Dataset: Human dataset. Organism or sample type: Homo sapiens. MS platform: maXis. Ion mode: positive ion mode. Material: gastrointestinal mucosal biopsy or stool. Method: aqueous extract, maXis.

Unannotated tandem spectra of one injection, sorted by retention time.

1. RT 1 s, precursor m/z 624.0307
'477.988': 54
'540.005': 114
'558.015': 40
'622.028': 1000

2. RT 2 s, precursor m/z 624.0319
'477.988': 49
'540.004': 127
'558.013': 43
'622.028': 1000

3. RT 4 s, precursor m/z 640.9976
'181.968': 168
'290.951': 195
'294.141': 178
'301.919': 257
'316.388': 218
'330.362': 188
'355.996': 172
'391.893': 201
'393.968': 172
'396.484': 211
'417.501': 172
'432.977': 182
'449.337': 188
'456.000': 185
'463.860': 182
'465.065': 191
'475.995': 191
'501.980': 172
'504.436': 175
'513.510': 205
'531.566': 185
'534.999': 195
'538.023': 248
'562.078': 185
'582.018': 231
'602.020': 1000
'602.465': 175
'603.015': 195

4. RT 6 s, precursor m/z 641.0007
'60.046': 206
'112.045': 163
'226.972': 139
'249.910': 147
'290.921': 150
'297.990': 193
'301.846': 184
'302.808': 179
'314.200': 184
'318.995': 174
'330.949': 160
'333.953': 147
'342.025': 144
'388.100': 160
'389.124': 158
'425.403': 147
'484.176': 142
'491.195': 144
'518.004': 163
'537.040': 155
'541.985': 147
'582.018': 302
'595.383': 147
'596.029': 147
'602.020': 1000
'620.021': 163
'621.999': 144
'641.001': 166

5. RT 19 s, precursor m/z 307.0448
'116.018': 458
'117.022': 239
'130.049': 483
'131.994': 161
'136.065': 167
'142.030': 868
'143.038': 186
'144.012': 433
'147.071': 136
'158.920': 211
'162.019': 1000
'169.064': 140
'170.028': 414
'177.035': 195
'179.048': 722
'179.985': 222
'181.983': 136
'184.078': 260
'185.040': 243
'187.053': 195
'207.974': 153
'215.042': 193
'216.035': 149
'219.012': 151
'231.046': 245
'233.058': 314
'245.058': 383
'257.080': 138

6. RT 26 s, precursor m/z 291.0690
'110.072': 165
'113.000': 96
'114.037': 106
'120.076': 98
'131.014': 106
'132.048': 109
'135.028': 101
'136.061': 91
'136.926': 100
'137.050': 95
'139.045': 93
'140.959': 93
'142.051': 91
'147.090': 103
'148.038': 91
'152.062': 105
'155.114': 108
'156.079': 106
'159.025': 1000
'160.030': 123
'176.996': 95
'183.993': 116
'187.975': 95
'208.150': 109
'215.106': 91
'231.117': 91
'267.039': 98
'272.960': 96

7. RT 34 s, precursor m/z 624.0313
'477.988': 42
'540.005': 124
'558.014': 45
'622.028': 1000

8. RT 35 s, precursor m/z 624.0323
'477.989': 44
'540.004': 122
'558.014': 58
'622.028': 1000

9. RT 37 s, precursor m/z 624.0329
'477.989': 51
'540.004': 137
'558.014': 45
'622.028': 1000

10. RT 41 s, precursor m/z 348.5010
'93.891': 82
'97.030': 83
'105.065': 86
'112.998': 131
'119.030': 150
'121.070': 88
'130.102': 98
'136.063': 1000
'137.047': 435
'138.052': 85
'144.067': 91
'164.867': 86
'171.936': 92
'177.031': 89
'177.068': 85
'180.017': 83
'181.054': 92
'189.125': 82
'196.925': 85
'210.885': 109
'221.098': 88
'236.051': 94
'242.059': 110
'259.858': 89
'263.134': 92
'272.130': 88
'275.123': 118
'297.911': 95

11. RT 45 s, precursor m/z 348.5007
'80.018': 100
'102.055': 81
'119.035': 163
'120.974': 77
'121.099': 81
'123.005': 77
'129.012': 86
'136.062': 1000
'137.044': 425
'137.068': 152
'138.067': 89
'154.057': 98
'166.065': 87
'170.023': 78
'173.094': 91
'183.074': 97
'192.891': 84
'208.002': 83
'209.996': 86
'218.937': 98
'220.956': 83
'231.094': 89
'234.116': 83
'236.014': 78
'238.021': 95
'248.968': 78
'253.107': 103
'258.106': 86

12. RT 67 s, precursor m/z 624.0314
'477.987': 43
'540.004': 116
'558.014': 48
'622.028': 1000

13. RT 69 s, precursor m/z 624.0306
'477.988': 47
'540.004': 132
'558.015': 42
'622.028': 1000

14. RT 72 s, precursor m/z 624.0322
'477.987': 40
'540.006': 122
'622.028': 1000

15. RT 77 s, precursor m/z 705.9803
'102.067': 153
'139.162': 102
'209.034': 113
'260.124': 140
'321.135': 111
'339.211': 130
'382.148': 162
'443.890': 125
'468.341': 121
'481.394': 113
'481.753': 106
'495.996': 115
'515.844': 106
'538.032': 102
'549.952': 134
'555.492': 123
'556.524': 134
'562.004': 113
'582.001': 147
'602.021': 230
'605.943': 106
'622.028': 168
'644.001': 338
'645.017': 155
'667.979': 104
'678.029': 123
'685.962': 149
'705.979': 1000

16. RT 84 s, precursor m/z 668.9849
'100.030': 50
'152.053': 47
'191.916': 50
'299.183': 44
'334.146': 45
'344.986': 46
'349.842': 54
'372.123': 47
'374.087': 45
'435.174': 47
'446.755': 54
'449.752': 53
'477.972': 75
'507.946': 47
'513.970': 51
'528.775': 47
'533.288': 47
'535.192': 45
'536.828': 55
'540.004': 207
'540.070': 46
'558.010': 47
'602.010': 45
'609.235': 56
'615.805': 45
'622.025': 1000
'622.128': 54
'623.034': 250

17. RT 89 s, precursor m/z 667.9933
'136.059': 50
'146.061': 59
'153.852': 41
'216.125': 51
'331.895': 56
'395.958': 43
'415.787': 51
'428.932': 42
'432.137': 60
'432.861': 41
'441.855': 47
'449.312': 41
'475.994': 42
'479.872': 46
'497.030': 48
'506.808': 47
'540.012': 97
'555.957': 46
'558.023': 116
'582.800': 45
'593.060': 47
'602.023': 61
'611.541': 42
'622.026': 1000
'623.030': 272
'624.039': 65
'626.709': 52
'632.031': 41

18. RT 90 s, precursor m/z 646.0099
'136.066': 89
'159.077': 79
'226.125': 89
'244.895': 107
'248.970': 76
'322.231': 77
'357.240': 82
'358.407': 105
'376.323': 77
'410.181': 95
'416.973': 79
'429.373': 74
'433.329': 85
'439.678': 84
'448.148': 80
'458.854': 72
'463.341': 76
'470.920': 90
'475.652': 85
'499.197': 89
'504.718': 90
'559.002': 79
'562.232': 99
'563.452': 95
'601.996': 77
'603.012': 77
'622.993': 82
'644.013': 1000

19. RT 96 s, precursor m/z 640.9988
'136.059': 293
'153.061': 148
'240.089': 158
'248.973': 145
'270.000': 137
'311.985': 130
'314.042': 135
'327.000': 130
'329.961': 148
'330.070': 165
'371.965': 209
'402.898': 145
'418.380': 173
'453.833': 145
'455.978': 165
'502.235': 140
'505.465': 137
'520.012': 168
'522.997': 137
'537.995': 148
'553.945': 137
'582.027': 369
'583.033': 142
'591.984': 150
'602.027': 1000
'603.019': 140
'619.948': 132
'641.006': 140

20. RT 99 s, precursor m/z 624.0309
'477.987': 51
'540.004': 124
'558.016': 47
'622.028': 1000

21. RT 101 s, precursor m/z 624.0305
'477.988': 48
'540.004': 121
'558.015': 42
'622.028': 1000

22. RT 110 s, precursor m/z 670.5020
'112.054': 132
'136.062': 122
'274.136': 94
'337.184': 94
'354.942': 96
'415.996': 130
'426.981': 114
'446.019': 120
'457.193': 134
'466.818': 151
'508.023': 100
'511.861': 104
'512.938': 118
'521.469': 104
'528.043': 118
'546.030': 100
'564.894': 157
'565.301': 126
'574.728': 151
'579.657': 98
'602.024': 244
'602.997': 114
'608.027': 96
'622.023': 1000
'623.029': 279
'624.011': 189
'646.958': 98
'649.994': 124

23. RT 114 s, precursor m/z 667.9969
'124.005': 56
'138.056': 53
'282.031': 50
'310.974': 52
'320.982': 61
'321.831': 55
'353.957': 46
'363.838': 46
'386.835': 49
'393.439': 51
'404.674': 52
'409.134': 60
'441.002': 46
'444.730': 47
'464.984': 51
'477.982': 82
'487.115': 51
'504.812': 45
'539.996': 101
'540.043': 45
'541.033': 49
'560.019': 45
'584.050': 58
'601.996': 46
'622.026': 1000
'622.699': 64
'623.030': 177
'664.972': 54

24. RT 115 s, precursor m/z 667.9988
'152.060': 48
'169.098': 44
'367.835': 40
'401.872': 40
'415.967': 47
'449.869': 45
'451.750': 52
'452.854': 45
'496.001': 43
'517.994': 44
'538.180': 51
'540.003': 140
'578.796': 40
'619.961': 43
'622.024': 1000
'623.028': 190

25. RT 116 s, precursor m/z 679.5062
'228.980': 91
'278.945': 98
'311.950': 93
'334.157': 99
'355.073': 78
'373.818': 75
'383.024': 102
'393.978': 99
'396.873': 83
'413.975': 75
'415.345': 78
'422.007': 89
'440.534': 91
'446.894': 75
'510.790': 78
'518.791': 102
'519.999': 78
'533.435': 119
'540.023': 189
'550.784': 88
'557.976': 109
'580.166': 107
'583.757': 81
'590.097': 76
'622.026': 1000
'623.033': 107
'648.980': 94
'675.958': 83

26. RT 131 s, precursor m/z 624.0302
'477.988': 57
'540.004': 128
'558.015': 41
'622.028': 1000

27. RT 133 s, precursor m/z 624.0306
'477.988': 47
'540.004': 116
'558.015': 48
'622.028': 1000

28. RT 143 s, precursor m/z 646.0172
'153.068': 102
'159.077': 109
'173.083': 88
'180.057': 100
'191.960': 102
'268.116': 84
'307.031': 96
'339.838': 93
'345.908': 84
'366.036': 102
'393.439': 88
'397.829': 91
'400.804': 98
'402.076': 98
'417.013': 82
'425.916': 121
'440.016': 86
'463.770': 95
'466.104': 128
'482.102': 91
'484.899': 112
'494.655': 82
'515.139': 98
'534.116': 84
'545.188': 109
'565.400': 86
'622.040': 88
'644.005': 1000

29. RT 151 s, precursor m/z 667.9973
'170.995': 46
'200.099': 46
'270.985': 46
'368.832': 48
'391.921': 56
'415.970': 45
'432.849': 48
'448.814': 50
'449.857': 47
'455.986': 45
'468.023': 50
'473.901': 52
'476.009': 49
'477.977': 45
'479.750': 57
'497.243': 47
'498.007': 47
'504.060': 46
'540.005': 51
'557.027': 66
'557.995': 57
'558.028': 105
'566.523': 48
'573.703': 46
'602.089': 45
'622.024': 1000
'622.099': 75
'623.028': 454

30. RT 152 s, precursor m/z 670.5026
'152.055': 121
'217.978': 110
'267.944': 108
'268.012': 106
'307.038': 119
'359.256': 106
'394.703': 115
'395.970': 106
'399.912': 117
'407.124': 121
'443.970': 125
'446.427': 135
'456.980': 108
'457.985': 194
'469.557': 121
'473.351': 125
'475.978': 106
'479.005': 106
'497.239': 137
'543.484': 110
'567.395': 108
'585.764': 108
'586.208': 135
'602.021': 213
'617.818': 119
'622.028': 1000
'623.029': 413
'636.668': 110

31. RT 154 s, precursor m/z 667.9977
'136.069': 53
'199.050': 67
'215.138': 53
'259.194': 54
'275.013': 54
'316.140': 59
'323.146': 63
'329.726': 60
'356.406': 63
'391.334': 68
'393.182': 55
'395.973': 56
'421.741': 59
'433.449': 55
'456.682': 57
'464.859': 54
'478.008': 84
'478.999': 67
'486.245': 66
'508.929': 54
'509.846': 56
'540.004': 75
'557.234': 57
'558.008': 71
'560.640': 57
'622.024': 1000
'623.025': 222
'624.032': 108

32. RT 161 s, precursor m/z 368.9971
'115.085': 563
'136.080': 773
'166.094': 605
'169.163': 538
'196.115': 824
'229.920': 580
'247.936': 1000
'254.938': 597
'255.132': 555
'260.240': 655
'271.929': 580
'280.983': 580
'286.346': 597
'292.181': 723
'299.993': 555
'306.874': 681
'307.992': 689
'311.936': 723
'313.943': 630
'313.987': 529
'318.992': 597
'339.230': 613
'341.241': 605
'356.960': 563

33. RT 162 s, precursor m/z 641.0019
'152.082': 88
'207.022': 88
'267.934': 88
'270.969': 118
'290.022': 93
'308.169': 88
'315.132': 91
'317.997': 128
'321.160': 91
'378.136': 149
'411.404': 88
'425.140': 88
'435.972': 108
'441.726': 96
'456.989': 112
'519.995': 142
'531.447': 95
'534.033': 90
'540.002': 297
'541.107': 100
'554.109': 100
'582.016': 103
'589.745': 115
'597.950': 91
'602.020': 1000
'603.013': 176
'622.020': 184
'640.996': 188

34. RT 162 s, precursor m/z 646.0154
'186.126': 99
'199.076': 113
'209.106': 102
'256.124': 107
'298.145': 107
'302.137': 104
'309.852': 118
'326.942': 101
'353.204': 90
'367.118': 90
'386.862': 101
'396.802': 90
'432.754': 106
'464.653': 149
'486.992': 101
'489.481': 114
'510.839': 109
'516.776': 97
'523.289': 173
'525.723': 94
'531.731': 107
'543.104': 107
'574.557': 133
'613.605': 102
'622.017': 99
'624.693': 99
'644.006': 1000
'646.007': 140

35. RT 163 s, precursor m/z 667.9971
'110.076': 90
'152.055': 74
'202.089': 80
'226.116': 85
'241.101': 79
'339.842': 74
'354.208': 84
'425.732': 93
'428.838': 80
'429.246': 77
'460.300': 83
'465.237': 109
'477.997': 96
'493.275': 70
'496.689': 75
'529.874': 70
'540.007': 80
'552.232': 69
'582.008': 90
'583.026': 78
'602.029': 119
'605.185': 79
'611.773': 69
'622.025': 1000
'623.022': 176
'624.007': 90
'624.056': 73
'647.262': 69

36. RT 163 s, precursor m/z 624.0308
'477.989': 46
'540.004': 116
'558.015': 48
'622.028': 1000

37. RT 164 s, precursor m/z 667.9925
'130.050': 58
'132.987': 57
'145.060': 50
'152.050': 61
'186.118': 55
'207.105': 51
'228.107': 66
'267.947': 63
'290.096': 50
'299.021': 51
'324.174': 56
'329.956': 52
'366.112': 51
'393.967': 64
'419.358': 58
'422.887': 50
'427.816': 54
'477.979': 77
'504.481': 55
'507.763': 57
'509.028': 68
'539.999': 154
'544.273': 69
'602.019': 97
'617.605': 54
'622.027': 1000
'623.034': 218
'624.038': 65

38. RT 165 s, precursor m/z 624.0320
'477.989': 51
'540.005': 127
'622.029': 1000

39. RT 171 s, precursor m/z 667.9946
'127.087': 67
'173.128': 64
'278.018': 65
'294.182': 73
'299.066': 64
'308.064': 62
'339.017': 72
'362.848': 67
'371.923': 65
'389.179': 64
'437.020': 61
'456.283': 70
'467.317': 65
'475.978': 66
'478.001': 102
'478.979': 61
'481.137': 68
'518.098': 67
'528.450': 66
'540.003': 149
'564.251': 61
'594.714': 66
'622.026': 1000
'623.026': 204
'624.006': 61
'640.873': 65
'655.302': 67
'666.039': 62

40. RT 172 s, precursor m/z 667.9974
'136.072': 96
'157.063': 62
'160.108': 66
'226.082': 85
'244.139': 64
'251.104': 68
'317.178': 74
'322.177': 67
'355.144': 71
'428.722': 64
'495.332': 91
'507.444': 63
'508.655': 65
'518.284': 67
'519.671': 66
'539.998': 100
'556.215': 62
'564.180': 63
'582.029': 61
'582.229': 61
'586.019': 65
'589.246': 62
'596.583': 69
'602.018': 76
'622.025': 1000
'623.048': 175
'639.314': 82
'641.019': 65

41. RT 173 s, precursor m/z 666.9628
'115.051': 65
'184.068': 74
'217.095': 66
'221.089': 71
'224.058': 64
'243.110': 71
'244.092': 111
'271.100': 80
'290.134': 71
'305.081': 66
'383.355': 71
'415.957': 64
'436.001': 65
'494.575': 82
'522.938': 64
'540.013': 122
'545.681': 69
'553.203': 64
'561.196': 70
'602.035': 89
'607.252': 65
'621.870': 70
'622.024': 1000
'622.112': 65
'623.039': 192
'629.467': 66
'647.480': 66
'657.255': 70

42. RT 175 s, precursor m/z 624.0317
'477.989': 55
'540.004': 136
'558.016': 46
'622.028': 1000

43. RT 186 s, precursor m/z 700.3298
'144.100': 133
'145.043': 103
'145.111': 111
'152.063': 138
'170.057': 143
'209.099': 121
'229.122': 108
'258.181': 453
'286.171': 133
'315.204': 231
'316.208': 188
'327.205': 98
'349.192': 100
'353.208': 108
'412.255': 1000
'413.258': 258
'447.686': 120
'448.376': 136
'551.817': 133
'603.937': 96
'609.938': 105
'615.303': 95
'622.011': 374
'622.043': 113
'628.949': 103
'644.001': 400
'677.305': 105
'700.332': 721

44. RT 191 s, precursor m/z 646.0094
'130.050': 156
'139.049': 123
'146.061': 148
'155.087': 141
'175.093': 119
'186.124': 233
'224.109': 119
'227.117': 129
'316.179': 148
'323.243': 137
'324.129': 156
'363.019': 123
'369.142': 139
'378.953': 123
'404.338': 141
'413.230': 129
'419.423': 141
'468.221': 150
'492.961': 148
'495.509': 133
'511.163': 121
'540.880': 123
'584.955': 135
'603.027': 125
'605.223': 129
'622.074': 123
'644.008': 1000
'644.107': 135

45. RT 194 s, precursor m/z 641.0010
'129.105': 172
'185.123': 166
'203.061': 172
'229.101': 166
'238.113': 292
'334.940': 202
'335.990': 188
'393.977': 169
'394.988': 172
'396.231': 210
'430.756': 177
'490.825': 169
'513.565': 169
'518.996': 221
'519.028': 183
'545.607': 191
'562.016': 196
'566.547': 193
'593.361': 169
'595.292': 234
'602.018': 1000
'603.015': 278
'604.007': 232
'609.983': 177
'617.968': 204
'619.949': 261
'622.014': 223
'637.951': 204

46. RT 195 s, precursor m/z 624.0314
'477.987': 46
'540.004': 117
'622.028': 1000

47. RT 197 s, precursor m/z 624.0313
'477.989': 47
'540.005': 118
'558.014': 44
'622.028': 1000

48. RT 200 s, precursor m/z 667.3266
'110.073': 125
'129.101': 228
'141.068': 102
'222.123': 117
'242.185': 134
'258.138': 156
'259.089': 110
'261.153': 126
'270.134': 102
'359.248': 121
'371.185': 117
'413.989': 109
'421.243': 102
'424.284': 113
'444.204': 105
'455.996': 144
'459.170': 110
'471.698': 109
'505.181': 147
'516.849': 118
'550.252': 104
'591.346': 120
'602.515': 118
'622.025': 1000
'623.032': 262
'624.052': 115
'624.251': 128
'632.753': 113

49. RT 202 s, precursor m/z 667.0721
'110.079': 111
'129.103': 632
'148.054': 240
'173.127': 206
'187.141': 122
'215.152': 135
'240.138': 171
'345.168': 109
'393.700': 111
'403.688': 108
'404.983': 111
'406.350': 140
'411.182': 138
'411.230': 111
'446.760': 114
'490.209': 141
'492.254': 117
'494.292': 108
'499.758': 125
'501.161': 117
'514.526': 113
'520.084': 109
'540.005': 159
'553.562': 122
'603.028': 135
'606.253': 125
'622.022': 1000
'623.023': 287

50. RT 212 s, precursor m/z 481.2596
'96.048': 89
'120.076': 141
'129.100': 154
'129.119': 83
'136.090': 76
'137.055': 75
'154.997': 78
'156.081': 88
'157.106': 80
'171.073': 85
'192.073': 75
'201.083': 145
'207.005': 74
'213.125': 74
'250.937': 80
'256.109': 74
'287.820': 75
'298.812': 74
'312.671': 88
'322.185': 78
'356.838': 75
'383.032': 89
'383.652': 74
'383.882': 83
'400.187': 74
'448.680': 80
'454.673': 93
'481.257': 1000

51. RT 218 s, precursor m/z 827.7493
'102.054': 106
'106.051': 140
'129.102': 1000
'130.105': 86
'183.147': 203
'187.070': 102
'187.144': 120
'208.107': 85
'209.094': 109
'211.144': 96
'213.086': 268
'216.133': 134
'217.082': 125
'226.118': 371
'240.097': 111
'240.134': 369
'244.129': 199
'258.106': 153
'258.145': 98
'313.186': 186
'337.156': 90
'355.161': 100
'386.200': 99
'544.212': 112
'585.252': 113
'619.296': 126
'773.898': 137
'787.336': 114
